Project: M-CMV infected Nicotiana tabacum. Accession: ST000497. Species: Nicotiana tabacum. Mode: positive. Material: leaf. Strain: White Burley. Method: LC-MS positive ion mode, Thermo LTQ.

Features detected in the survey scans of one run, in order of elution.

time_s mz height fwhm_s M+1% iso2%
267 381.4 3.2e4 4 - -
267 582.1 2.0e4 3 48 -
267 376.3 1.8e4 3 - -
267 902.4 1.6e4 4 - -
267 851.5 3.3e4 4 66 -
267 587.5 2.7e4 3 - -
267 871.3 2.0e4 2 - -
267 886.7 1.6e4 2 - -
267 845.6 1.5e4 3 53 -
268 374.3 4.0e4 3 - -
268 840.7 2.5e4 2 35 -
268 386.4 2.0e4 6 - -
268 448.4 1.8e4 5 - -
268 412.4 1.7e4 7 - -
268 860.5 1.6e4 4 87 -
268 518.0 1.5e4 5 - -
268 477.6 1.5e4 3 - -
268 484.5 1.4e4 2 - -
268 863.5 1.3e4 3 - -
268 453.3 1.3e4 4 - -
268 226.1 4.4e4 2 - -
268 222.1 4.1e4 2 - -
268 346.1 2.9e4 2 - -
268 191.1 2.1e4 4 - -
268 589.6 1.9e4 3 - -
268 446.5 1.7e4 5 - -
268 329.3 1.6e4 5 - -
268 567.2 1.6e4 3 - -
268 579.0 1.3e4 6 - -
269 954.5 7.2e4 2 73 -
269 433.4 3.8e4 2 38 24
269 428.1 3.6e4 2 - -
269 584.0 1.6e4 2 - -
269 953.7 1.4e4 3 - -
269 447.3 1.4e4 9 - -
269 295.5 5.2e4 8 - -
269 407.4 2.5e4 6 - -
269 389.3 1.8e4 5 - -
269 411.2 1.8e4 2 - -
269 328.3 1.6e4 6 - -
269 427.2 1.4e4 5 - -
270 598.2 4.5e4 2 25 -
270 310.2 2.4e4 3 - -
270 603.5 2.4e4 2 - -
270 638.4 2.0e4 2 50 -
270 974.9 1.6e4 4 - -
270 315.3 1.6e4 5 - -
270 637.4 1.3e4 3 - -
270 296.0 3.7e4 7 - -
270 313.3 3.7e4 2 - -
270 258.1 2.6e4 4 - -
270 422.2 2.5e4 4 38 -
270 314.2 2.0e4 5 - -
270 172.2 1.9e4 9 - -
270 92.1 1.9e4 11 - -
270 368.3 1.4e4 5 - -
270 155.1 1.4e4 9 - -
271 325.3 4.4e4 2 - -
271 323.2 3.5e4 3 - -
271 340.3 2.8e4 3 - -
271 290.4 2.6e4 3 - -
271 353.4 1.8e4 4 - -
271 354.3 1.6e4 5 - -
271 561.4 1.4e4 3 - -
272 523.4 6.5e4 2 - -
272 524.3 5.7e4 2 41 -
272 393.4 2.9e4 2 - -
272 295.3 2.6e4 3 - -
272 225.2 2.4e4 3 - -
272 546.6 2.3e4 3 49 -
272 538.3 1.6e4 4 - -
272 545.5 1.5e4 3 - -
272 875.9 1.3e4 4 - -
272 311.3 1.3e4 9 - -
272 293.3 5.7e4 2 29 -
272 220.1 4.4e4 3 - -
272 466.4 1.8e4 4 - -
272 330.2 1.7e4 2 - -
272 482.4 1.4e4 3 - -
272 424.5 1.4e4 5 - -
273 230.1 6.8e4 2 - -
273 419.5 3.6e4 2 - -
273 402.5 2.9e4 3 - -
273 252.2 2.0e4 4 - -
273 699.6 1.9e4 3 - -
273 776.4 1.6e4 10 - -
273 465.2 1.5e4 4 - -
273 321.2 1.3e4 2 - -
273 379.3 5.6e4 2 30 -
273 425.3 5.1e4 2 28 -
273 574.4 2.0e4 3 51 -
273 408.3 1.8e4 6 - -
273 402.2 1.7e4 3 - -
273 349.3 1.5e4 13 - -
273 520.3 1.4e4 8 - -
273 420.3 6.8e4 2 33 -
273 237.2 2.5e4 2 - -
273 271.1 2.3e4 2 - -
273 823.4 2.2e4 4 - -
273 583.5 2.0e4 2 - -
273 824.4 1.8e4 2 56 -
273 507.6 1.7e4 5 - -
274 848.5 2.2e4 2 - -
274 584.4 1.4e4 6 - -
274 908.8 3.9e4 2 - -
274 522.4 2.0e4 6 - -
274 920.9 1.6e4 2 - -
274 542.8 1.5e4 3 49 -
274 535.5 1.3e4 5 - -
275 377.3 3.5e4 2 - -
275 179.3 3.1e4 2 - -
275 290.3 2.5e4 2 - -
275 461.5 1.7e4 3 - -
275 786.4 1.5e4 9 - -
275 829.2 1.4e4 3 - -
275 289.3 2.5e4 2 - -
275 312.4 2.1e4 2 - -
275 311.3 1.9e4 3 - -
275 467.3 1.9e4 3 - -
275 536.2 1.8e4 3 - -
275 313.4 1.8e4 2 - -
275 813.6 1.4e4 3 - -
275 669.7 1.3e4 2 53 -
275 214.2 3.2e4 2 - -
275 236.1 3.0e4 4 - -
275 303.4 2.2e4 3 - -
275 815.6 1.5e4 2 - -
276 288.1 5.2e4 3 - -
276 255.3 4.0e4 3 - -
276 272.2 3.4e4 2 - -
276 293.3 3.1e4 3 - -
276 455.5 1.5e4 4 - -
276 903.9 1.5e4 5 79 -
276 277.2 1.4e4 3 - -
276 541.5 1.4e4 8 - -
276 827.5 4.4e4 2 47 -
276 450.2 3.2e4 2 - -
276 856.3 2.6e4 2 - -
276 932.1 2.2e4 3 - -
276 585.8 1.8e4 3 - -
276 591.5 1.3e4 5 - -
277 431.5 4.9e4 3 - -
277 762.4 4.6e4 42 - -
277 254.2 3.2e4 4 - -
277 936.7 3.1e4 3 - -
277 370.5 2.6e4 4 - -
277 761.5 2.0e4 4 - -
277 586.5 1.7e4 2 - -
277 839.8 1.5e4 2 - -
277 836.2 1.4e4 3 - -
277 850.9 1.3e4 3 - -
277 439.1 6.1e4 2 - -
277 268.1 5.6e4 2 - -
277 440.1 4.4e4 2 - -
277 299.1 2.5e4 2 - -
277 134.1 1.5e4 10 - -
277 424.3 1.5e4 9 - -
277 340.3 1.4e4 2 - -
278 230.3 4.9e4 2 - -
278 207.2 4.9e4 2 - -
278 144.1 1.7e4 5 - -
278 253.3 1.5e4 12 - -
278 702.8 1.9e4 3 57 -
278 871.9 1.4e4 4 - -
278 390.2 6.4e4 2 - -
278 391.2 5.8e4 3 - -
278 473.4 5.0e4 2 38 -
278 220.1 4.1e4 4 - -
278 308.1 3.7e4 3 - -
278 386.3 2.3e4 3 - -
278 868.0 1.9e4 2 - -
278 610.3 1.4e4 22 - -
279 388.3 4.6e4 2 - -
279 518.2 2.7e4 3 - -
279 387.5 2.4e4 4 - -
279 291.2 2.4e4 2 - -
279 393.3 2.1e4 4 - -
279 273.2 1.6e4 6 - -
279 761.9 2.6e4 2 - -
279 320.2 2.6e4 3 - -
279 580.3 1.7e4 2 50 -
279 792.4 1.6e4 6 - -
279 585.4 1.6e4 3 - -
280 261.3 3.7e4 2 - -
280 325.3 2.2e4 3 - -
280 425.6 1.8e4 4 - -
280 262.3 1.5e4 2 - -
280 538.2 1.3e4 3 - -
280 337.3 5.6e4 2 - -
280 313.4 3.7e4 3 - -
280 338.4 2.5e4 2 - -
280 335.3 2.5e4 2 - -
280 267.3 2.0e4 6 - -
280 270.3 1.7e4 9 - -
280 734.3 1.5e4 4 - -
280 414.4 1.4e4 8 - -
280 284.3 1.4e4 2 - -
280 541.2 1.4e4 5 - -
281 269.3 4.5e4 2 - -
281 643.9 2.6e4 3 - -
